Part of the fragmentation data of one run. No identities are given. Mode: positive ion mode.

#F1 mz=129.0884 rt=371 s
81.0631:5 97.0600:27 104.9616:7 111.0762:35 111.1176:5 129.0894:100

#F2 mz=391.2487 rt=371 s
123.0392:10 165.0649:9 168.9970:9 197.0101:16 201.0768:12 217.1590:11 280.1201:9 281.9606:9 288.0634:11 316.0525:10 327.0775:14 331.0825:12 341.0620:19 355.1636:11 359.0738:50 370.1732:10 374.1002:27 375.0916:9 389.0571:18 389.1255:100 389.2496:9 391.2467:94

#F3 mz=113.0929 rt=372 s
93.0094:5 95.0822:28 113.0920:100

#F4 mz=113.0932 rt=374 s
95.0779:21 95.6770:9 111.5349:9 113.0927:100

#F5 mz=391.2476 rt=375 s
91.0322:5 105.0668:4 113.1317:3 125.0927:8 133.0822:3 197.0121:8 198.0629:4 203.1174:3 251.0297:3 255.0954:5 259.1655:3 264.1641:3 301.0395:3 313.0697:3 316.0589:9 331.0810:6 355.2862:3 356.0864:6 359.0775:8 360.0798:4 389.1239:67 391.2487:100

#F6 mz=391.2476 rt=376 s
163.0709:4 184.9880:2 215.0698:2 217.1137:2 232.9311:3 236.0847:2 237.1687:3 328.0926:4 331.0815:5 341.0682:5 346.1977:2 347.1448:2 352.1979:3 355.0746:2 359.0775:11 361.1685:3 374.0954:3 384.7041:2 389.0379:3 389.1240:31 389.2119:2 391.2462:100

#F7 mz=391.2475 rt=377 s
105.0640:3 182.1056:3 217.0733:3 233.1199:3 257.0688:3 263.0009:3 297.0777:3 297.1311:3 299.0467:3 305.0741:4 310.0475:3 314.0840:5 325.1286:3 347.1874:3 355.0721:3 356.0817:8 359.0753:12 374.0974:5 381.1936:3 381.6776:3 389.1238:51 391.2471:100

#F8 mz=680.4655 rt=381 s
83.0186:8 135.0720:7 165.0488:7 172.0428:10 195.0973:7 233.1527:7 255.1973:8 267.1646:7 281.1722:6 331.0790:6 349.1746:6 370.0400:11 371.2502:12 466.8284:7 521.2701:6 591.5112:7 612.6584:6 622.3587:7 623.1207:10 677.1794:11 678.5916:9 680.4621:100

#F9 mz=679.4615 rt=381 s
228.9673:5 246.9794:3 259.1583:6 266.8898:3 314.0225:3 350.0507:3 351.0828:3 361.0898:5 385.2083:2 388.9955:3 417.2333:3 508.9005:3 510.8184:4 552.9559:4 563.3919:3 571.5883:3 606.0049:3 619.4046:3 659.4919:3 676.5045:7 677.4975:5 679.4678:100

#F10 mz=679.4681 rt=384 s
186.0410:7 191.0928:9 220.1012:6 229.1406:7 267.0972:8 273.1056:6 277.0670:7 277.1472:10 325.2034:6 331.2058:11 337.1064:7 437.7811:10 446.2665:7 486.8666:7 488.9257:7 533.2307:10 576.5294:8 592.9486:8 638.0097:11 674.4753:6 676.9079:10 679.4675:100

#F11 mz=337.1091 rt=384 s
131.0298:34 200.9931:45 214.1322:38 228.1239:49 244.9884:51 249.1462:100 260.9980:45 273.1842:94 274.1703:38 281.2218:28 283.0215:47 292.8860:47 315.0180:74 319.2266:32 335.2193:70 335.2384:60

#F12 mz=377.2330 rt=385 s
85.0600:5 155.1060:6 171.9957:6 210.9473:9 249.0619:7 263.1199:6 271.0664:5 285.1418:6 286.1677:5 314.0853:6 315.0802:5 326.2728:4 335.0752:7 344.0537:8 351.0546:5 352.9240:6 365.1608:4 366.9277:6 372.3667:5 375.1125:13 375.2115:5 377.2298:100

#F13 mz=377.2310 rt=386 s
201.0554:8 232.9245:7 244.0521:9 271.0623:6 275.1264:7 303.1679:6 305.1815:8 311.0934:8 314.0688:8 314.1017:8 328.9466:6 334.0058:8 334.0637:10 360.0821:17 375.0635:7 375.1093:8 375.2188:23 377.2301:100

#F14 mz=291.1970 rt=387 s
79.0497:4 95.0416:4 136.0833:4 177.0976:3 177.1227:5 223.1341:10 225.1137:6 227.0346:5 233.1607:6 241.0392:4 256.9292:3 267.9350:3 272.0959:3 273.1950:5 275.2003:4 291.1977:100

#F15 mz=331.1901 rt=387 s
175.1086:7 175.9144:7 211.0642:9 222.9488:12 223.1369:5 224.9489:7 263.8949:5 265.9771:16 270.8994:6 278.0952:5 288.9721:6 303.0153:6 315.2279:7 318.9082:7 331.1911:100

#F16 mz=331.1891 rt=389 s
154.9396:7 223.9425:10 224.9459:8 256.9203:10 257.1126:4 297.0769:12 303.9423:8 313.1877:14 328.0513:4 331.1917:100

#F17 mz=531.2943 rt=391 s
87.0789:4 133.0798:5 145.1257:15 165.0889:4 166.0927:5 233.1816:5 251.1150:5 261.2152:5 280.8984:5 282.1875:5 303.1523:8 307.1427:4 323.9743:4 451.9565:5 471.3376:5 484.8026:5 493.3017:6 496.8160:4 511.3874:10 515.3513:9 529.2823:8 531.2971:100

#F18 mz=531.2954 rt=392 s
87.0781:4 122.0073:3 133.0827:6 145.1231:3 146.1227:3 193.9938:3 247.1244:4 248.1329:3 303.1587:5 311.9502:3 314.1080:3 323.1474:3 340.3712:4 358.9473:4 385.0031:4 437.0134:4 497.2947:5 498.5013:3 515.3621:9 529.0299:3 529.2991:3 531.2929:100

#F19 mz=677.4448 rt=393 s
152.0660:4 176.1353:5 235.0841:3 325.1567:6 351.2551:5 393.2607:5 405.0838:5 445.0927:5 453.2042:4 454.2166:6 460.2123:6 483.3393:5 525.6139:4 565.8482:5 607.8773:6 610.7176:4 617.1082:4 633.0751:3 657.4913:8 674.4171:6 675.4121:5 677.4449:100

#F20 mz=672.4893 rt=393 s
89.0567:12 117.0882:24 141.0973:16 165.1258:17 175.1347:18 190.9634:14 245.0563:16 266.1210:12 291.0712:13 291.2107:18 328.0092:17 347.2393:12 391.8358:14 434.8217:16 463.8283:15 496.7761:13 538.1100:19 547.3677:15 563.5898:20 669.4293:100 670.3829:35 670.4386:24

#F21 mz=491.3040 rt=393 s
92.0542:7 98.0636:4 125.0966:5 133.0884:6 205.0108:4 207.1292:5 223.1337:5 241.0222:4 243.1577:4 264.8814:4 267.1608:5 279.1549:4 349.2317:5 391.1028:4 431.2775:5 445.2225:4 451.6995:8 456.0469:6 462.8618:4 471.3512:4 487.3414:6 489.3391:100

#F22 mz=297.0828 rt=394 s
138.9142:8 195.9930:9 207.0328:12 209.0089:21 211.0013:13 212.9904:7 223.0233:18 225.0421:32 227.0153:10 239.0198:8 248.9883:8 265.0159:23 266.9992:70 267.9950:14 268.0290:10 268.2626:8 281.0540:37 283.0298:100 283.0637:7 284.0320:18 285.0240:14 297.0811:11

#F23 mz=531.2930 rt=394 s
107.0852:13 117.0949:15 147.0376:11 156.1083:10 177.1152:18 180.0439:14 199.0665:14 243.0031:10 248.1412:17 254.1446:10 259.1178:12 353.2057:14 373.0237:16 395.1974:11 403.2347:12 403.2843:13 425.6578:14 466.1383:16 510.1892:14 515.3422:20 525.2623:14 531.2932:100

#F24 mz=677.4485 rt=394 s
83.0806:6 149.0029:8 199.0625:5 235.1087:6 242.9924:4 261.9969:4 268.9437:6 307.0256:7 363.2400:6 377.2382:5 406.9273:5 498.1934:5 512.0262:6 597.3453:4 610.2343:4 628.9647:6 643.3836:5 658.3828:6 662.9280:5 673.4846:5 675.4594:4 677.4440:100

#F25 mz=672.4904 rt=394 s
115.0735:25 117.0910:18 175.1319:18 176.1313:18 198.9002:18 201.1531:25 257.0255:14 349.2023:14 349.2507:16 361.2124:14 407.1298:15 450.0879:15 450.1951:14 457.9700:15 498.1261:16 537.8811:16 543.3638:21 623.1938:15 669.3708:21 669.4213:100 670.4166:30 672.4938:92

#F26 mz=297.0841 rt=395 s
124.9659:5 205.0158:5 209.0078:18 223.0263:10 225.0427:40 226.0373:5 229.0004:14 230.0088:6 248.9921:11 253.0111:7 265.0211:11 267.0000:80 267.9980:6 269.0041:6 277.9018:6 281.0498:20 281.3374:5 282.0638:10 283.0324:100 284.0385:19 285.0241:12 297.0882:10

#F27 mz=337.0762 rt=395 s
105.0660:5 169.0157:4 185.0130:4 186.0074:6 196.0381:4 226.0002:4 263.0346:3 273.1904:2 278.0487:4 286.8900:4 299.0656:5 300.0809:3 314.0672:4 316.9967:4 319.2179:3 319.7450:2 320.2283:2 337.0769:100

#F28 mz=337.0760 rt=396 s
130.9987:6 147.1205:6 149.1009:7 175.1071:4 191.1475:6 192.0901:7 203.9312:7 225.0536:4 226.0394:5 235.0171:5 241.0259:7 283.0318:4 301.0811:3 309.0544:4 319.2297:10 337.0754:100

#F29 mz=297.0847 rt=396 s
91.0516:18 180.9364:18 196.9518:14 203.0012:12 207.0369:24 209.0149:19 222.9456:12 225.0518:31 227.0233:18 232.8870:21 250.9356:18 265.0229:11 266.0210:10 266.9975:80 268.9930:14 280.9951:17 281.0530:46 282.0619:27 283.0245:100 284.0287:18

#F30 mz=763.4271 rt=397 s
132.0844:9 211.0535:10 241.0637:8 311.1281:9 313.0769:8 353.0602:16 369.0899:9 436.2660:8 469.2047:10 472.1570:9 487.1029:8 521.1832:24 522.1870:13 535.2883:13 540.8394:9 541.3346:9 579.3249:11 679.1895:8 743.2336:20 759.4620:10 761.2504:28 763.4252:100

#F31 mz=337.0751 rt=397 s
127.0353:7 135.0794:10 149.0104:10 163.0289:7 169.0351:9 192.0915:7 195.0043:9 196.9738:8 224.9826:7 225.0658:7 233.0503:7 233.1515:7 263.0077:9 264.0023:6 278.1131:7 288.9499:6 289.0397:9 308.0079:8 314.0792:8 319.2244:7 333.2492:8 337.0746:100

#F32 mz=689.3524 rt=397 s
81.0305:8 89.0561:8 155.1033:7 167.0188:6 210.0818:9 267.0918:11 280.0765:7 291.1864:6 331.2415:7 353.1848:8 370.8933:8 419.0862:6 425.2534:8 465.2082:39 466.2106:11 514.8548:7 543.2993:9 556.2581:9 578.2408:7 580.0376:8 686.8620:6 689.3477:100

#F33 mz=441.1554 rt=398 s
84.0440:12 89.0574:17 166.9776:8 172.0789:9 270.0647:8 283.0551:8 299.0623:22 300.0598:8 307.1518:9 315.0836:10 316.0872:8 327.0547:14 327.0841:9 329.0485:9 332.8742:10 341.0934:10 343.0862:52 344.0894:100 344.1337:8 345.0966:27 354.1706:11 441.1565:35

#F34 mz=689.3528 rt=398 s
115.0737:5 123.0426:3 208.1338:3 283.1874:4 302.9273:4 306.8563:3 331.1649:3 335.2157:3 352.9236:4 387.2004:4 389.2426:3 465.2110:18 466.2239:5 470.5029:4 479.1349:4 510.0039:3 527.2294:3 596.2635:4 597.2505:3 645.7020:4 687.2827:4 689.3511:100

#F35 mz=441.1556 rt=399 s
184.9932:9 207.0618:9 230.0614:9 285.0437:12 299.0550:14 301.0788:11 312.0577:18 315.0914:28 322.8210:12 339.0030:9 343.0796:36 344.0947:100 345.0965:16 350.9918:9 360.0171:17 389.1743:9 423.3393:14 424.2210:9 439.1669:18 439.1999:9 439.2347:15 441.1521:58

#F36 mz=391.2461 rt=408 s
179.1416:10 227.0523:10 228.0271:15 256.1577:8 270.0060:9 275.1147:5 299.1166:9 308.0637:8 310.0461:9 310.0765:10 313.0782:12 317.1877:12 323.0881:9 329.0976:10 331.0740:30 348.1362:7 356.0868:10 357.0724:10 369.1914:10 379.7570:13 389.1194:34 391.2443:100

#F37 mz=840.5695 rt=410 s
87.0390:11 90.0611:11 133.0868:16 165.1167:12 187.1196:9 247.0911:9 261.1284:10 263.1765:9 309.1977:22 339.1865:10 357.1526:11 369.0559:9 378.2491:14 432.9027:9 541.3605:14 733.4374:10 750.2867:10 823.5138:10 824.5283:10 837.4623:11 837.5153:12 840.5713:100

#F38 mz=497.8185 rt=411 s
87.0437:26 89.0547:100 133.0857:88 175.0920:32 177.1081:85 188.1082:26 210.1184:68 217.0967:24 221.1378:54 232.1330:32 254.1396:52 276.1520:34 326.7414:22 337.2491:25 348.2230:41 349.1789:30 353.2141:35 432.2768:38 476.3123:33 478.3218:24 489.3156:32 489.8122:33

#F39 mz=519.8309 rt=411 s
87.0351:24 89.0547:100 133.0824:62 166.0925:29 177.1145:33 191.0986:28 210.1165:44 221.1334:24 232.1264:26 241.1332:37 243.1513:48 254.1380:65 265.1794:25 266.1638:26 305.1608:29 318.6651:32 345.7457:29 349.1620:29 453.2828:32 508.8557:27 509.3465:38 511.3144:25

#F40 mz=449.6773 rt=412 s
76.0370:14 84.0389:34 99.0576:6 130.0461:84 131.0535:6 177.0331:11 238.0827:6 243.0473:19 244.0577:8 245.1167:7 252.0973:6 282.1037:12 409.6706:7 412.1583:19 412.6543:8 433.6631:8 441.1664:17 441.6693:19 444.1960:6 445.2078:6 447.2487:7 449.6771:100

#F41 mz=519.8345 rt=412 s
89.0560:100 111.0615:31 124.0790:37 133.0565:31 133.0866:55 139.0485:34 144.0739:31 166.0892:48 178.1168:40 208.1340:41 210.1143:77 214.9164:28 221.1354:75 233.1174:28 243.1519:67 305.1556:47 371.2325:38 437.2294:34 476.3098:33 500.3373:38 509.3466:40 511.8254:39

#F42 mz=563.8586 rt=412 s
89.0559:44 124.0786:27 133.0836:100 134.0869:18 144.0722:27 147.0823:23 164.1117:18 177.1109:79 188.0996:50 221.1389:76 254.1441:24 298.1714:22 305.1608:19 327.2084:21 346.2349:26 349.1876:20 481.2700:30 525.2902:36 553.3796:24 555.3426:58 555.8391:28 563.8658:35

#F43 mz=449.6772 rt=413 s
76.0349:17 84.0395:31 130.0466:55 131.0388:12 156.0671:9 243.0433:7 243.0986:8 243.1620:9 252.1046:17 259.1013:13 275.1489:9 332.0797:7 360.1448:9 366.1565:6 412.1597:10 412.6634:10 423.9985:6 434.1680:7 441.1584:11 441.6682:12 444.1995:6 449.6772:100

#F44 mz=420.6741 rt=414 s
130.0495:39 176.9722:10 185.1318:11 224.9703:13 232.0845:14 305.1270:9 329.0628:9 338.0228:13 340.1085:10 347.0718:8 352.1496:14 370.8260:8 371.0659:9 379.0409:8 383.6873:8 389.0912:10 399.0700:10 403.1965:12 412.1720:34 412.6627:10 417.8999:9 420.6781:100

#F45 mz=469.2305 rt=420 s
121.0937:13 131.0675:10 133.0836:18 186.9566:8 209.0740:14 222.0546:8 228.0629:13 233.1863:8 251.1053:8 299.1137:26 320.1440:10 331.1080:10 349.2457:12 351.1862:16 357.1377:8 385.2400:11 406.1502:8 423.1269:8 435.1773:9 460.2282:100 460.7249:48 469.2311:42

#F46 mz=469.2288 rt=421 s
90.0572:14 133.0851:11 134.1096:12 201.0775:12 221.0472:14 223.9534:14 244.0933:14 251.0981:13 255.0976:12 277.2210:18 281.1136:14 298.9985:14 299.1158:20 322.1274:39 331.1164:12 334.1727:12 416.1207:18 451.1826:16 460.2239:100 460.7267:84 461.2339:24 469.2280:76

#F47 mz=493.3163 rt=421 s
177.0522:8 181.0925:10 181.1113:7 189.1137:9 227.1372:6 243.9303:9 267.1792:11 269.1760:12 281.1560:9 282.1657:7 337.0916:8 353.0856:11 363.3542:16 377.0510:12 394.8739:10 415.4811:7 419.2307:7 421.2588:13 425.9391:11 475.1994:11 484.2415:14 493.3195:100

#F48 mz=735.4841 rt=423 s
85.0478:8 133.0606:7 149.0904:7 177.1116:10 187.1154:8 213.1072:9 257.1457:7 277.2211:9 281.1734:10 403.0732:6 418.0964:8 426.2561:9 441.2101:7 442.0043:9 489.0670:8 497.8130:7 520.6434:7 540.7682:7 576.9949:8 600.2508:7 701.4318:9 735.4900:100

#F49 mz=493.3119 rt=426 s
166.0928:5 204.9678:4 207.1411:6 220.0008:8 239.0413:6 241.1796:7 242.1911:5 278.2287:14 293.2045:6 313.2734:7 331.2859:5 349.1375:6 353.9736:5 358.0870:8 367.2099:6 382.8511:5 421.0452:7 433.1528:6 457.7970:8 478.3117:5 490.3301:6 493.3144:100

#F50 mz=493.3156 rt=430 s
132.0769:7 158.9283:8 174.9072:10 175.1511:8 225.1449:9 240.1519:8 269.1071:12 276.1706:10 309.1480:14 326.3849:9 328.9863:11 329.7130:11 347.8916:13 401.2872:12 409.2663:7 419.2477:7 431.1857:11 442.8624:8 473.2831:13 491.2953:21 491.3413:9 493.3221:100

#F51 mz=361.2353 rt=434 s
84.9523:2 89.0553:3 142.0181:5 159.1119:3 188.1097:4 203.0246:2 215.1300:2 219.0006:4 222.0818:4 242.9669:3 279.2811:2 290.9922:6 300.8670:2 301.1790:3 313.1191:3 334.7276:3 338.9836:2 340.9779:3 359.1186:3 359.2182:11 359.3235:2 361.2380:100

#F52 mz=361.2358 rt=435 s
197.0967:5 199.1462:6 223.0096:6 272.0944:7 278.9715:7 285.0941:5 319.0922:10 319.2340:12 321.1881:5 329.1961:9 341.2549:11 344.0691:6 347.1567:8 359.2174:19 359.3352:6 361.2387:100

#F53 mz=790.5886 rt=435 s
89.0559:48 117.0856:49 201.1640:26 241.0657:30 247.1658:33 276.1384:38 282.1830:28 307.9252:26 341.2137:41 364.0323:37 387.1197:30 407.2780:26 411.1833:26 460.3140:43 533.3793:29 555.3906:29 571.2592:28 575.5746:26 705.3464:46 706.3354:63 773.5614:32 790.5901:100

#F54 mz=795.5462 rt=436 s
145.0486:5 177.1192:5 280.0891:5 393.2230:6 407.2791:8 408.3164:7 455.1888:8 487.1598:5 575.1927:5 587.2733:4 648.1464:5 663.3457:5 705.3514:9 778.4103:5 779.5452:6 780.5365:5 791.4227:12 792.3043:5 792.4218:11 792.5770:7 793.4421:6 795.5502:100

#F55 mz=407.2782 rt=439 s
127.0593:7 174.0546:7 197.9986:9 207.0546:9 210.9236:12 221.1363:14 234.1968:7 252.8872:5 255.3009:5 275.1288:8 320.1409:7 330.9444:9 357.0453:7 379.0412:6 405.2123:9 405.2608:100 407.2782:81

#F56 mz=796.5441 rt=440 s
121.0593:12 123.1158:12 130.0703:13 132.0008:12 133.0851:17 149.0100:12 177.9982:13 224.1275:11 233.1862:11 236.9447:12 279.1642:16 334.1721:17 423.1147:12 485.2802:12 553.2948:13 632.7238:12 748.3330:14 768.3990:13 775.3253:12 779.5131:25 780.5135:25 796.5500:100

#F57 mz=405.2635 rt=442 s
140.0654:7 149.0082:9 177.1134:16 191.0611:6 192.9352:8 228.9241:12 242.9851:12 250.0923:11 262.1026:4 269.0974:9 273.0985:5 281.0974:8 293.1449:11 347.4143:6 349.1182:12 363.1721:7 376.9116:5 402.9890:4 403.2220:7 405.2669:100

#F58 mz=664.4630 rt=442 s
90.0590:8 121.0609:10 133.0832:33 165.0934:8 209.1221:16 219.1246:7 221.1386:8 233.1916:39 277.2199:24 278.2287:7 279.1628:10 286.9562:7 309.1927:21 501.8987:7 541.3573:10 546.9976:10 586.5886:10 647.4435:22 648.4476:14 661.4054:9 662.4222:9 664.4681:100

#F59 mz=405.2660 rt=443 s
133.0804:6 190.8865:3 228.9448:6 233.0267:7 285.0929:5 301.0964:6 311.0653:8 313.1667:5 316.9919:5 318.9642:4 322.9967:5 350.1682:4 351.1969:6 352.1829:5 368.1498:5 403.2441:6 405.2645:100

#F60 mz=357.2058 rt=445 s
89.0580:7 93.0353:9 125.0861:16 133.0836:12 142.0883:20 150.9347:10 175.1084:8 177.0052:8 184.1046:13 189.0414:12 209.1223:9 227.1151:8 229.1319:8 249.1794:9 267.7742:12 286.8838:13 333.8849:9 357.2042:100

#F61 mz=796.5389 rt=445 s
89.0559:14 121.0580:17 133.0862:6 177.1174:13 234.1888:6 263.1419:6 341.8912:6 354.0483:7 356.0024:6 381.2932:7 419.0674:6 611.2310:6 683.5325:6 698.2456:6 707.3301:6 779.5049:9 780.5162:10 793.5132:13 793.5545:9 794.2779:7 794.5317:9 796.5474:100

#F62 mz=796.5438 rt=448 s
89.0573:16 131.0743:4 133.0840:18 147.0663:4 149.0876:6 165.0854:6 177.1094:13 189.1599:5 193.1205:6 221.1419:5 233.1903:32 277.2127:31 278.2258:5 321.2336:6 332.8235:4 375.2183:5 387.1454:5 779.5240:10 780.5203:12 793.5343:38 794.5293:12 796.5485:100

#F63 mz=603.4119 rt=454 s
89.0551:45 121.0616:21 122.0636:6 131.0674:9 133.0845:31 135.0790:9 165.0895:14 177.1114:24 221.1350:10 233.1901:59 234.1924:6 265.1684:10 277.2156:50 278.2191:10 283.1736:7 321.2426:20 322.2480:6 403.2361:6 491.2853:27 492.2862:10 559.3757:7 603.4146:100

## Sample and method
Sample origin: Citrus sinensis
MS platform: maXis 4G
Material: leaf
Extract: ethanol (100%)
Dataset: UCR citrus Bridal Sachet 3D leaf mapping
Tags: citrus, orange, HLB, greening, leaf
